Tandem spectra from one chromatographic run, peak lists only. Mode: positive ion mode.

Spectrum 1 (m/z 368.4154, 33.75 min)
strong (>30%): 111.1185 156.9209 184.0744 217.1948 285.0065 324.3302

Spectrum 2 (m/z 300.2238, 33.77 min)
strong (>30%): 159.0682 172.0765 184.0763 185.0836 298.2174
medium (5-30%): 160.0730 168.0819 173.0830 186.0912 187.0984
weak (<5%): 131.0701 134.8739 156.0800 158.0962 162.0559 198.0964 200.1144 219.2036

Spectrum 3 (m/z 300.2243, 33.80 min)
strong (>30%): 159.0682 172.0755 184.0755
medium (5-30%): 160.0733 161.0742 173.0819 185.0828 186.0894 212.1110 298.2165
weak (<5%): 91.0534 109.1020 117.0605 118.0630 121.1027 145.1660 158.0651 198.0923

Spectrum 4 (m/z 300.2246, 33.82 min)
strong (>30%): 159.0678 172.0754 173.0841
medium (5-30%): 158.9223 160.0719 168.0787 184.0766 185.0838 186.0909 214.1207 298.2206
weak (<5%): 120.0439 130.0660 132.0805 142.0660 145.0488 174.0768 298.3343

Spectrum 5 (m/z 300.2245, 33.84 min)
strong (>30%): 159.0678 172.0765
medium (5-30%): 100.0780 105.0374 148.1060 160.0748 173.0836 186.0906 188.1089 214.1265 228.1409 235.1970 258.1829 298.2144
weak (<5%): 120.0482 158.0587 174.0859 184.1159

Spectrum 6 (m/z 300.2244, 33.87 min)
strong (>30%): 159.0684 172.0758
medium (5-30%): 146.0599 160.0740 161.0752 173.0851 184.0744 186.0923 214.1219 298.2201
weak (<5%): 160.0346 174.0887 185.0806 186.2209 216.1379 230.1530 242.1519 256.1007

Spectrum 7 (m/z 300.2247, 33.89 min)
strong (>30%): 159.0683 172.0758
medium (5-30%): 131.0690 145.0551 158.0592 160.0732 161.0829 162.0610 173.0787 185.0831 186.0916 188.0980 201.1083 214.1224 228.1391 242.1618 267.0260 298.2155

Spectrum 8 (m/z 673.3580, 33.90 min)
strong (>30%): 315.1035 381.2627 382.2669 503.2480 504.2504 527.3261
medium (5-30%): 138.0571 149.0343 207.9988 211.1329 244.9228 261.0280 264.2649 264.9393 291.1588 297.0924 357.1840 456.0689

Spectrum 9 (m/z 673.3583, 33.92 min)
strong (>30%): 315.1050 381.2618 503.2474 527.3204
medium (5-30%): 116.0816 158.9714 211.1326 212.1360 264.2653 293.1266 316.1075 333.1170 382.2677 504.2445 505.2519 528.3162 537.5377 671.4794

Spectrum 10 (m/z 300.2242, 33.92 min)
strong (>30%): 159.0679 172.0750 185.0939
medium (5-30%): 130.0659 144.0542 160.0756 172.0261 186.0898 187.0985 192.9559 240.2279 250.7387 258.1825 298.2173 298.3481

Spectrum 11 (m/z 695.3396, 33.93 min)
strong (>30%): 525.2312 526.2369
medium (5-30%): 137.0417 233.1164 239.0914 251.0506 282.2837 295.0941 305.1594 400.1259 439.3330 507.3966 508.4069 511.3542

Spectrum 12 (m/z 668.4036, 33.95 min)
strong (>30%): 129.0556 153.1279 171.1378 381.2646
medium (5-30%): 135.1169 138.0562 147.0644 153.0523 171.0691 172.1439 186.0716 189.1500 275.1131 315.1024 342.2672 359.2815 503.2409 527.3160

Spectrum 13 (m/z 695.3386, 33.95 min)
strong (>30%): 525.2301 526.2340
medium (5-30%): 239.0979 251.0484 254.1410 288.9217 317.1400 356.9156 374.3242 386.2321 415.0423 439.3456 507.4081 508.4218 509.4200 512.4020 523.4388 527.2295

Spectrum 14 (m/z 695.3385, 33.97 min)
strong (>30%): 525.2293
medium (5-30%): 144.0685 149.0221 157.1126 168.0702 251.0566 507.4113 526.2308 527.2368
weak (<5%): 186.0772 200.9531 216.9221 226.9542 234.1279 328.0936 341.2943 525.3253 558.3118

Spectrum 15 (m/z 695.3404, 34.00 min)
strong (>30%): 525.2270
medium (5-30%): 104.9967 160.9996 184.0755 215.1015 233.1038 251.0518 255.2298 283.2702 295.1010 297.0341 369.2904 385.2301 410.3127 510.4195 524.6593 526.2336 527.2322

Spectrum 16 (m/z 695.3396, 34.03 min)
strong (>30%): 525.2286
medium (5-30%): 171.0937 245.1375 251.0479 524.4587 526.2282 527.2308
weak (<5%): 147.0504 177.1122 259.2000 323.1350 328.1909 379.1759 385.2283 385.2714 439.3548 509.4408

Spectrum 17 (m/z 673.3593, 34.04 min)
strong (>30%): 315.1064 381.2612 503.2469 527.3205
medium (5-30%): 211.1302 316.1094 357.1869 382.2655 504.2489 528.3227
weak (<5%): 171.1382 333.1163 383.2668

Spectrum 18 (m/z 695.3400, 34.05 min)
strong (>30%): 525.2283 526.2309
medium (5-30%): 126.0539 130.0931 187.0903 215.1103 239.0982 251.0466 253.0488 293.1232 341.3128 364.3130 507.4070 519.6793 527.2260
weak (<5%): 177.0090 454.3295 465.1671

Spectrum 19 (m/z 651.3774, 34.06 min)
strong (>30%): 129.0544 147.0655 153.1273 171.1383 239.0908 293.1237
medium (5-30%): 111.0434 135.1178 153.0551 154.1327 159.0671 171.0648 172.1418 189.1496 201.0775 240.0943 257.1032 275.1134

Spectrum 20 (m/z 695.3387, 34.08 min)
strong (>30%): 525.2286
medium (5-30%): 526.2297 527.2422
weak (<5%): 117.0929 147.0626 150.0460 251.0538 288.9201 305.1580 311.0721 381.1884 439.3416 509.4165 525.4158

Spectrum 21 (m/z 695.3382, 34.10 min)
strong (>30%): 525.2275 526.2309
medium (5-30%): 173.0816 198.9740 215.1033 216.1032 226.9533 251.0542 264.2701 509.4143 526.3236 527.2386 693.1208
weak (<5%): 204.0933 305.2640 439.3408 449.1319 528.2531

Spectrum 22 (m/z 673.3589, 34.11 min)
strong (>30%): 315.1060 381.2621 503.2475 527.3205
medium (5-30%): 211.1310 357.1906 382.2634 504.2498 528.3214
weak (<5%): 138.0555 153.1273 171.1374 316.1087 333.1106 505.2625

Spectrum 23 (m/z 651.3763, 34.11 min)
strong (>30%): 153.1270 171.1388 239.0914
medium (5-30%): 111.0464 129.0551 135.1169 147.0654 153.0560 157.0476 171.0652 172.1423 183.0668 189.1493 201.0766 257.1024 275.1127 293.1221 359.2834

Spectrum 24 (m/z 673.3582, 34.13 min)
strong (>30%): 315.1060 381.2624 503.2461 527.3189
medium (5-30%): 187.0596 211.1308 316.1044 357.1860 382.2650 504.2466 528.3221
weak (<5%): 129.0536 147.0648 171.1366 186.0798 204.0929 333.1131 383.2673

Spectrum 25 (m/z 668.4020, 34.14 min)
strong (>30%): 129.0547 138.0546 147.0646 153.1279 168.0693 171.1385 189.1465 264.2682 381.2634
medium (5-30%): 111.0450 121.0130 135.1156 171.0673 172.1430 239.0889 315.1043 503.2577 527.3170

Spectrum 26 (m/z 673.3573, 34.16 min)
strong (>30%): 315.1054 381.2614 503.2474
medium (5-30%): 138.0568 144.0651 149.0684 169.0495 187.0659 282.2805 316.1096 317.1042 357.1823 382.2645 383.2628 504.2496 527.3178 528.3244 670.4123

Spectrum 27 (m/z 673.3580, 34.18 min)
strong (>30%): 315.1061 381.2616 503.2451 527.3167
medium (5-30%): 111.1185 126.0608 138.0517 157.1203 172.1411 187.0932 189.1469 286.2837 316.1055 333.1122 339.2884 382.2667 504.2591 529.3182

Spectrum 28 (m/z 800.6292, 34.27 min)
strong (>30%): 184.0742
medium (5-30%): 185.0820 186.0773 222.0094 226.9525 267.2715 800.6324
weak (<5%): 125.0018 164.0109 203.1381 308.9679 367.3328 522.4163 523.4167 617.5084 617.5924 738.5497 796.6144

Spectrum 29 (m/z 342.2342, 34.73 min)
strong (>30%): 159.0682 162.0580 172.0742 173.0817 200.1077 228.1383 244.1340
medium (5-30%): 158.0594 160.0696 170.0955 175.0634 198.0923 212.1023 214.1150 224.1018 241.1441 254.1477 324.2353

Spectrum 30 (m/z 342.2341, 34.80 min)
strong (>30%): 159.0681 172.0767 324.2330
medium (5-30%): 146.0600 160.0762 162.0542 173.0791 175.0599 176.0658 186.0934 200.1072 216.0988 229.1406 230.1158 240.1368 244.1322 246.1471 272.1697

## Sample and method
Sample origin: Pseudomonas aeruginosa
MS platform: maXis
Preparation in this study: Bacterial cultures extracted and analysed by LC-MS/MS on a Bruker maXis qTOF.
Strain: PAO1
Genotype: wild type
Data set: Paeruginosa PAO1 - PhzF2 metabolomics
